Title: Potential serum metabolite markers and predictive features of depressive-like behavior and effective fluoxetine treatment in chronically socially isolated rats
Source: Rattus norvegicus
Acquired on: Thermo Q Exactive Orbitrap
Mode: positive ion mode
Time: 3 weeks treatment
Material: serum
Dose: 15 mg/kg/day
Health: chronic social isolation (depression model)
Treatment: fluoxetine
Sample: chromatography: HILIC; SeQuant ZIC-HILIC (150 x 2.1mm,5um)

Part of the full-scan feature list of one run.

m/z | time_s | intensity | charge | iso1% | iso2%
333.115 | 968 | 7.3e4 | - | - | -
141.102 | 968 | 7.1e4 | - | - | -
139.086 | 968 | 6.4e4 | - | - | -
121.039 | 968 | 5.8e4 | - | - | -
136.087 | 968 | 4.8e4 | - | - | -
144.081 | 968 | 4.6e4 | - | - | -
194.032 | 968 | 4.6e4 | - | - | -
186.066 | 968 | 4.0e4 | - | - | -
172.152 | 968 | 3.5e4 | - | - | -
128.062 | 968 | 2.6e4 | - | - | -
121.065 | 968 | 2.3e4 | - | - | -
115.094 | 968 | 2.1e4 | - | - | -
104.107 | 971 | 1.4e6 | - | - | -
64.016 | 971 | 9.8e5 | - | - | -
88.076 | 971 | 9.5e5 | - | - | -
130.159 | 971 | 6.6e5 | - | - | -
187.069 | 971 | 6.4e5 | - | - | -
125.015 | 971 | 4.2e5 | 1 | 11 | -
141.113 | 971 | 3.7e5 | - | - | -
82.052 | 971 | 2.5e5 | - | - | -
165.080 | 971 | 2.0e5 | - | - | -
218.149 | 971 | 1.5e5 | - | - | -
83.068 | 971 | 1.2e5 | - | - | -
155.118 | 971 | 8.9e4 | - | - | -
165.111 | 971 | 5.6e4 | - | - | -
167.045 | 971 | 5.0e4 | - | - | -
154.050 | 971 | 4.5e4 | - | - | -
180.102 | 971 | 4.3e4 | - | - | -
148.097 | 971 | 4.0e4 | - | - | -
68.050 | 971 | 3.5e4 | - | - | -
520.507 | 971 | 2.9e4 | - | - | -
811.601 | 971 | 2.9e4 | - | - | -
149.071 | 971 | 2.6e4 | - | - | -
151.031 | 971 | 2.5e4 | - | - | -
139.123 | 971 | 2.4e4 | - | - | -
134.081 | 971 | 2.1e4 | - | - | -
61.040 | 975 | 8.6e5 | 1 | 3 | -
200.040 | 975 | 4.9e5 | - | - | -
289.150 | 975 | 8.3e4 | - | - | -
296.115 | 975 | 8.1e4 | - | - | -
178.071 | 975 | 5.9e4 | - | - | -
387.046 | 975 | 4.0e4 | - | - | -
388.341 | 975 | 2.9e4 | - | - | -
152.995 | 975 | 2.9e4 | - | - | -
216.922 | 975 | 2.8e4 | - | - | -
140.082 | 975 | 2.7e4 | - | - | -
73.084 | 978 | 2.2e4 | - | - | -
84.081 | 984 | 9.9e5 | - | - | -
70.065 | 984 | 3.0e5 | - | - | -
318.201 | 984 | 1.4e5 | - | - | -
116.107 | 984 | 1.2e5 | - | - | -
223.144 | 984 | 9.3e4 | - | - | -
98.096 | 984 | 4.5e4 | - | - | -
219.082 | 988 | 1.4e5 | - | - | -
545.324 | 988 | 9.7e4 | - | - | -
180.073 | 988 | 8.5e4 | - | - | -
403.148 | 988 | 7.2e4 | - | - | -
83.052 | 988 | 6.8e4 | - | - | -
213.074 | 988 | 4.3e4 | - | - | -
163.031 | 988 | 4.1e4 | - | - | -
214.252 | 988 | 2.9e4 | - | - | -
155.081 | 988 | 2.8e4 | - | - | -
151.086 | 988 | 2.1e4 | - | - | -
184.123 | 991 | 9.2e5 | - | - | -
70.065 | 991 | 6.6e5 | - | - | -
523.341 | 991 | 6.4e5 | 1 | 25 | -
359.238 | 991 | 6.2e5 | - | - | -
114.102 | 991 | 3.9e5 | - | - | -
157.108 | 991 | 2.6e5 | - | - | -
697.452 | 991 | 2.5e5 | - | - | -
184.129 | 991 | 2.4e5 | - | - | -
138.105 | 991 | 2.1e5 | - | - | -
131.129 | 991 | 2.0e5 | - | - | -
179.089 | 991 | 1.9e5 | - | - | -
122.084 | 991 | 1.8e5 | - | - | -
207.108 | 991 | 1.6e5 | - | - | -
533.349 | 991 | 1.6e5 | - | - | -
167.104 | 991 | 1.4e5 | - | - | -
275.043 | 991 | 1.3e5 | - | - | -
857.124 | 991 | 1.0e5 | - | - | -
87.078 | 991 | 1.0e5 | - | - | -
270.064 | 991 | 9.2e4 | - | - | -
83.080 | 991 | 7.8e4 | - | - | -
292.197 | 991 | 7.2e4 | - | - | -
60.081 | 991 | 6.8e4 | - | - | -
115.086 | 991 | 6.1e4 | - | - | -
381.220 | 991 | 5.7e4 | - | - | -
857.170 | 991 | 5.2e4 | - | - | -
75.075 | 991 | 4.4e4 | - | - | -
243.093 | 991 | 4.3e4 | - | - | -
254.093 | 991 | 4.1e4 | - | - | -
80.037 | 991 | 3.9e4 | - | - | -
167.089 | 991 | 3.8e4 | - | - | -
137.071 | 991 | 2.7e4 | - | - | -
83.075 | 991 | 2.4e4 | - | - | -
90.055 | 994 | 1.2e6 | - | - | -
84.081 | 994 | 8.7e5 | - | - | -
371.211 | 994 | 2.8e5 | 1 | 18 | -
252.134 | 994 | 1.8e5 | - | - | -
83.051 | 994 | 1.1e5 | - | - | -
196.126 | 994 | 3.5e4 | - | - | -
83.081 | 994 | 3.0e4 | - | - | -
117.102 | 994 | 2.5e4 | - | - | -
126.102 | 998 | 7.3e5 | - | - | -
153.066 | 998 | 7.3e5 | 1 | 10 | -
74.060 | 998 | 6.0e5 | - | - | -
204.134 | 998 | 4.9e5 | - | - | -
171.090 | 998 | 3.5e5 | - | - | -
109.076 | 998 | 3.3e5 | - | - | -
125.071 | 998 | 2.1e5 | - | - | -
124.087 | 998 | 2.1e5 | - | - | -
274.187 | 998 | 1.2e5 | - | - | -
97.076 | 998 | 8.7e4 | - | - | -
83.041 | 998 | 4.2e4 | - | - | -
146.117 | 998 | 3.3e4 | - | - | -
213.120 | 1001 | 1.4e5 | - | - | -
96.068 | 1001 | 1.0e5 | - | - | -
226.116 | 1001 | 8.4e4 | - | - | -
214.647 | 1001 | 7.1e4 | - | - | -
192.074 | 1001 | 7.0e4 | - | - | -
135.055 | 1001 | 6.0e4 | - | - | -
60.056 | 1004 | 3.0e5 | - | - | -
221.149 | 1008 | 8.5e5 | - | - | -
209.128 | 1008 | 5.5e5 | - | - | -
242.641 | 1008 | 4.5e5 | 2 | 32 | -
337.171 | 1008 | 2.0e5 | - | - | -
188.139 | 1008 | 8.6e4 | - | - | -
142.086 | 1008 | 6.5e4 | - | - | -
178.058 | 1008 | 6.0e4 | - | - | -
147.106 | 1011 | 1.4e6 | - | - | -
179.128 | 1011 | 1.0e6 | 2 | 26 | -
64.016 | 1011 | 1.0e6 | - | - | -
130.090 | 1011 | 9.3e5 | - | - | -
147.104 | 1011 | 7.4e5 | - | - | -
357.249 | 1011 | 6.2e5 | 1 | 16 | -
227.113 | 1011 | 4.2e5 | - | - | -
399.143 | 1011 | 3.6e5 | 1 | 13 | -
72.081 | 1011 | 3.5e5 | - | - | -
60.045 | 1011 | 3.0e5 | - | - | -
359.163 | 1011 | 2.7e5 | - | - | -
83.057 | 1011 | 2.5e5 | - | - | -
315.199 | 1011 | 2.0e5 | - | - | -
258.109 | 1011 | 1.4e5 | - | - | -
279.154 | 1011 | 1.1e5 | - | - | -
315.187 | 1011 | 8.0e4 | - | - | -
331.164 | 1011 | 7.4e4 | - | - | -
493.241 | 1011 | 5.5e4 | - | - | -
94.065 | 1011 | 5.0e4 | - | - | -
156.102 | 1011 | 4.5e4 | - | - | -
210.112 | 1011 | 4.2e4 | - | - | -
212.095 | 1011 | 3.9e4 | - | - | -
133.032 | 1011 | 3.9e4 | - | - | -
85.076 | 1011 | 2.5e4 | - | - | -
293.217 | 1014 | 1.4e6 | 1 | 12 | -
191.076 | 1014 | 1.3e6 | 1 | 7 | -
169.094 | 1014 | 7.4e5 | - | - | -
112.075 | 1014 | 7.4e5 | - | - | -
83.058 | 1014 | 6.1e5 | - | - | -
101.107 | 1014 | 5.8e5 | - | - | -
154.123 | 1014 | 5.8e5 | - | - | -
83.063 | 1014 | 5.6e5 | - | - | -
90.094 | 1014 | 5.4e5 | - | - | -
102.091 | 1014 | 4.3e5 | - | - | -
347.137 | 1014 | 4.1e5 | - | - | -
247.037 | 1014 | 3.0e5 | - | - | -
136.100 | 1014 | 2.9e5 | - | - | -
369.249 | 1014 | 2.7e5 | - | - | -
272.171 | 1014 | 2.6e5 | - | - | -
111.091 | 1014 | 2.5e5 | - | - | -
276.191 | 1014 | 2.4e5 | - | - | -
524.370 | 1014 | 2.1e5 | 1 | 29 | -
154.130 | 1014 | 1.8e5 | - | - | -
83.052 | 1014 | 1.3e5 | - | - | -
369.118 | 1014 | 1.2e5 | - | - | -
83.070 | 1014 | 1.1e5 | - | - | -
527.250 | 1014 | 1.0e5 | - | - | -
171.113 | 1014 | 1.0e5 | - | - | -
106.065 | 1014 | 9.8e4 | - | - | -
113.060 | 1014 | 8.1e4 | - | - | -
215.087 | 1014 | 8.0e4 | - | - | -
337.181 | 1014 | 6.8e4 | - | - | -
82.065 | 1014 | 5.6e4 | - | - | -
199.090 | 1014 | 5.0e4 | - | - | -
99.055 | 1014 | 4.8e4 | - | - | -
82.053 | 1014 | 4.2e4 | - | - | -
231.065 | 1014 | 4.1e4 | - | - | -
318.128 | 1014 | 3.1e4 | - | - | -
75.056 | 1014 | 2.7e4 | - | - | -
632.816 | 1014 | 2.7e4 | - | - | -
128.070 | 1017 | 7.1e5 | 1 | 9 | 16
76.039 | 1017 | 3.2e5 | - | - | -
83.068 | 1017 | 9.3e4 | - | - | -
129.104 | 1017 | 5.8e4 | - | - | -
242.058 | 1017 | 5.0e4 | - | - | -
185.630 | 1017 | 3.6e4 | - | - | -
811.602 | 1017 | 2.6e4 | - | - | -
121.065 | 1017 | 2.1e4 | - | - | -
123.594 | 1021 | 2.1e5 | - | - | -
173.128 | 1021 | 3.7e4 | - | - | -
759.570 | 1021 | 2.8e4 | - | - | -
